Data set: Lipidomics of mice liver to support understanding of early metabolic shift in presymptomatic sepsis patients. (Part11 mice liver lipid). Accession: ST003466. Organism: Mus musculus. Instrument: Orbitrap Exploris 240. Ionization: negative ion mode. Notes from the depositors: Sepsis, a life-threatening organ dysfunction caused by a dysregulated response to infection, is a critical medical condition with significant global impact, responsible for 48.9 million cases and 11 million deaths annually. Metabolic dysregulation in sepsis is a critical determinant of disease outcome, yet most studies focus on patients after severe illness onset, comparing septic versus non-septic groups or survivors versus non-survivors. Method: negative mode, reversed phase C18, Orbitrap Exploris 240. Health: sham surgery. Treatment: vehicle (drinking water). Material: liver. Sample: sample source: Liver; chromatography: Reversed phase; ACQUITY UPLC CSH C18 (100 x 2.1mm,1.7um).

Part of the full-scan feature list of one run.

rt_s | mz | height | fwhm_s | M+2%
141 | 606.038 | 9.1e5 | 4 | 27
141 | 501.087 | 8.8e5 | 3 | -
141 | 533.118 | 6.1e5 | 3 | -
141 | 461.116 | 5.7e7 | 4 | 24
141 | 507.121 | 3.0e7 | 5 | 26
141 | 465.111 | 1.4e6 | 4 | -
141 | 923.238 | 1.4e6 | 3 | 62
141 | 811.319 | 1.3e6 | 3 | -
141 | 524.111 | 8.0e5 | 4 | 26
141 | 203.087 | 7.7e5 | 5 | -
143 | 379.158 | 7.8e5 | 4 | -
143 | 440.074 | 7.5e5 | 4 | 92
143 | 671.099 | 7.1e5 | 3 | 41
143 | 408.161 | 6.3e5 | 5 | -
145 | 623.090 | 1.0e6 | 4 | 32
145 | 651.103 | 7.7e5 | 4 | 38
161 | 465.304 | 6.4e5 | 5 | -
169 | 210.950 | 1.1e6 | 31 | -
174 | 202.079 | 2.8e6 | 5 | -
174 | 203.087 | 7.6e5 | 5 | -
175 | 725.122 | 2.8e7 | 5 | 43
175 | 313.078 | 1.5e7 | 4 | 14
175 | 655.159 | 7.2e6 | 4 | 39
175 | 645.130 | 2.9e6 | 4 | 74
175 | 239.060 | 2.6e6 | 4 | -
175 | 1289.277 | 1.7e6 | 4 | -
175 | 223.028 | 1.6e6 | 4 | -
175 | 738.014 | 1.4e6 | 7 | 25
175 | 297.047 | 1.3e6 | 4 | 11
175 | 754.076 | 1.2e6 | 5 | 57
175 | 387.097 | 1.1e6 | 4 | 16
175 | 1273.225 | 9.2e5 | 4 | 77
175 | 775.105 | 9.1e5 | 5 | 39
175 | 1308.202 | 8.9e5 | 4 | 104
175 | 1272.225 | 6.7e5 | 4 | -
175 | 699.124 | 6.6e5 | 5 | 29
176 | 734.018 | 3.2e6 | 7 | 99
176 | 744.047 | 2.7e6 | 6 | 76
176 | 771.993 | 6.3e5 | 5 | -
180 | 482.166 | 7.7e5 | 4 | 67
180 | 473.270 | 6.0e5 | 4 | -
181 | 595.101 | 7.1e5 | 3 | 34
182 | 355.158 | 6.9e5 | 3 | 7
187 | 482.166 | 2.1e6 | 3 | 66
187 | 518.142 | 8.5e5 | 3 | 99
187 | 492.195 | 5.8e5 | 6 | 34
188 | 473.270 | 3.2e6 | 5 | 4
188 | 723.595 | 6.0e6 | 3 | 10
188 | 722.598 | 1.4e6 | 3 | -
188 | 393.277 | 8.7e5 | 3 | 34
188 | 421.226 | 7.9e5 | 4 | -
188 | 311.169 | 6.9e5 | 5 | 6
188 | 325.184 | 6.9e5 | 5 | -
188 | 457.226 | 5.8e5 | 3 | 6
190 | 581.140 | 7.0e5 | 4 | 33
190 | 641.107 | 8.4e5 | 5 | 39
191 | 518.143 | 6.8e5 | 3 | 90
192 | 493.242 | 5.7e5 | 34 | 6
194 | 725.123 | 8.3e5 | 7 | -
194 | 665.137 | 7.7e5 | 3 | 30
194 | 521.083 | 9.1e5 | 4 | 32
194 | 581.140 | 7.9e5 | 4 | -
194 | 681.096 | 6.5e5 | 3 | 49
195 | 651.103 | 1.0e7 | 4 | 36
195 | 445.084 | 8.0e6 | 4 | 24
195 | 670.028 | 3.6e6 | 3 | 65
195 | 659.999 | 1.9e6 | 3 | 85
195 | 571.111 | 1.4e6 | 4 | 62
195 | 680.057 | 1.3e6 | 3 | 43
195 | 202.079 | 1.0e6 | 5 | -
195 | 535.135 | 8.5e5 | 4 | 33
195 | 663.995 | 6.5e5 | 3 | 22
199 | 210.950 | 9.0e5 | 33 | -
199 | 256.955 | 8.1e5 | 34 | -
207 | 725.123 | 1.3e6 | 4 | -
207 | 727.099 | 1.6e6 | 3 | 45
207 | 521.082 | 1.1e6 | 3 | 29
223 | 865.502 | 4.0e6 | 5 | 18
223 | 813.032 | 7.1e5 | 6 | -
224 | 729.177 | 2.3e7 | 3 | 55
224 | 799.141 | 2.2e7 | 6 | 50
224 | 313.078 | 1.3e7 | 3 | 12
224 | 239.060 | 7.7e6 | 3 | -
224 | 387.097 | 6.1e6 | 3 | 16
224 | 719.149 | 5.4e6 | 4 | 89
224 | 202.079 | 4.6e6 | 4 | -
224 | 223.028 | 3.9e6 | 3 | -
224 | 1438.316 | 1.6e6 | 5 | 80
224 | 203.087 | 1.2e6 | 4 | -
224 | 297.047 | 9.7e5 | 4 | -
224 | 755.174 | 9.4e5 | 3 | 47
224 | 240.059 | 9.3e5 | 3 | -
224 | 241.056 | 7.9e5 | 4 | -
224 | 746.168 | 6.4e5 | 5 | 50
224 | 203.074 | 6.0e5 | 4 | -
225 | 1437.315 | 1.1e6 | 5 | -
225 | 849.123 | 9.5e5 | 5 | 58
225 | 1457.242 | 8.1e5 | 5 | -
225 | 818.066 | 3.7e6 | 5 | 75
225 | 810.034 | 3.6e6 | 6 | 52
225 | 808.037 | 3.3e6 | 6 | -
225 | 828.097 | 1.7e6 | 5 | 52
225 | 519.103 | 1.4e6 | 4 | -
225 | 1421.264 | 1.2e6 | 4 | 77
225 | 520.104 | 8.2e5 | 4 | -
225 | 1420.262 | 7.4e5 | 5 | -
225 | 831.044 | 5.9e5 | 6 | 80
227 | 725.121 | 1.1e6 | 5 | 46
235 | 841.502 | 6.0e5 | 4 | 14
241 | 595.101 | 1.7e6 | 3 | 38
243 | 817.502 | 2.4e6 | 5 | 14
246 | 210.950 | 7.7e5 | 59 | -
246 | 799.141 | 1.1e6 | 5 | 56
248 | 739.156 | 1.4e6 | 5 | 38
262 | 905.113 | 6.8e5 | 7 | 70
263 | 743.139 | 2.1e6 | 7 | 59
265 | 769.502 | 6.4e5 | 5 | 13
266 | 755.096 | 4.0e6 | 5 | 44
266 | 727.101 | 8.6e5 | 5 | 52
266 | 765.990 | 1.3e6 | 4 | 39
266 | 763.992 | 1.1e6 | 5 | -
283 | 882.055 | 2.4e6 | 8 | -
284 | 884.053 | 3.0e6 | 8 | 55
284 | 894.082 | 2.2e6 | 7 | 34
284 | 893.085 | 1.6e6 | 7 | -
284 | 902.116 | 9.3e5 | 6 | 71
284 | 202.079 | 3.7e6 | 5 | -
284 | 923.141 | 6.8e5 | 6 | -
284 | 924.142 | 6.6e5 | 6 | 41
285 | 803.196 | 2.4e7 | 5 | 65
285 | 873.159 | 1.8e7 | 7 | 63
285 | 239.060 | 1.8e7 | 5 | -
285 | 223.028 | 7.2e6 | 5 | -
285 | 793.167 | 5.1e6 | 5 | 95
285 | 313.078 | 3.7e6 | 5 | -
285 | 240.058 | 2.4e6 | 4 | -
285 | 387.097 | 2.2e6 | 5 | 21
285 | 241.056 | 1.7e6 | 5 | -
285 | 820.186 | 1.3e6 | 5 | 54
285 | 224.027 | 1.1e6 | 4 | -
285 | 314.078 | 7.5e5 | 5 | -
285 | 225.025 | 7.1e5 | 4 | -
285 | 203.087 | 1.0e6 | 5 | -
285 | 829.194 | 8.5e5 | 5 | 65
286 | 892.084 | 2.1e6 | 7 | -
287 | 887.051 | 7.6e5 | 8 | -
290 | 819.517 | 1.2e6 | 5 | 13
295 | 789.144 | 2.9e6 | 5 | 55
295 | 671.099 | 2.1e6 | 5 | 48
295 | 743.139 | 1.8e6 | 5 | 56
295 | 905.113 | 1.6e6 | 5 | 59
295 | 916.007 | 6.4e5 | 5 | 49
304 | 848.544 | 5.9e5 | 7 | 18
309 | 695.130 | 2.4e6 | 5 | 37
309 | 714.054 | 6.1e5 | 5 | 72
310 | 881.518 | 5.7e5 | 6 | 16
311 | 769.502 | 7.7e5 | 6 | -
315 | 824.544 | 2.9e6 | 7 | 14
316 | 878.032 | 1.5e6 | 5 | 97
316 | 888.062 | 8.4e5 | 4 | 63
316 | 870.001 | 7.0e5 | 5 | 54
316 | 868.003 | 5.9e5 | 5 | -
317 | 859.104 | 3.7e6 | 5 | 63
317 | 743.139 | 1.2e7 | 5 | 61
317 | 779.115 | 2.4e6 | 5 | 95
317 | 806.134 | 2.2e6 | 5 | 57
317 | 202.079 | 1.2e6 | 7 | -
318 | 857.131 | 2.7e6 | 6 | -
319 | 771.518 | 7.9e5 | 6 | 13
320 | 806.497 | 2.8e6 | 6 | 15
320 | 848.544 | 2.0e6 | 7 | 16
321 | 898.560 | 7.8e5 | 6 | 19
324 | 813.174 | 2.0e6 | 5 | 49
326 | 824.068 | 5.8e5 | 6 | 44
331 | 857.518 | 7.6e6 | 6 | 16
331 | 925.505 | 7.1e5 | 6 | 18
332 | 743.139 | 2.5e6 | 5 | 59
332 | 857.132 | 7.5e5 | 5 | -
332 | 859.105 | 1.6e6 | 5 | 64
340 | 874.560 | 6.6e6 | 7 | 17
340 | 893.155 | 1.2e6 | 5 | 82
340 | 942.547 | 6.9e5 | 7 | 17
340 | 493.242 | 1.2e6 | 12 | -
341 | 883.533 | 5.0e6 | 6 | 16
341 | 782.497 | 1.5e6 | 6 | 12
342 | 760.492 | 3.0e6 | 6 | 14
342 | 833.518 | 2.8e6 | 6 | 14
343 | 824.544 | 2.1e6 | 7 | 16
344 | 774.529 | 1.2e6 | 7 | 11
346 | 848.544 | 9.2e5 | 7 | 19
349 | 893.155 | 9.8e5 | 7 | 76
353 | 859.534 | 1.8e6 | 7 | 13
353 | 883.534 | 7.2e5 | 9 | -
355 | 836.544 | 8.0e5 | 7 | 13
357 | 800.544 | 7.7e6 | 13 | 12
357 | 789.144 | 3.2e6 | 7 | 58
357 | 743.139 | 3.1e6 | 7 | 50
357 | 857.131 | 2.6e6 | 6 | -
357 | 859.109 | 2.0e6 | 5 | 65
357 | 779.115 | 1.3e6 | 6 | 83
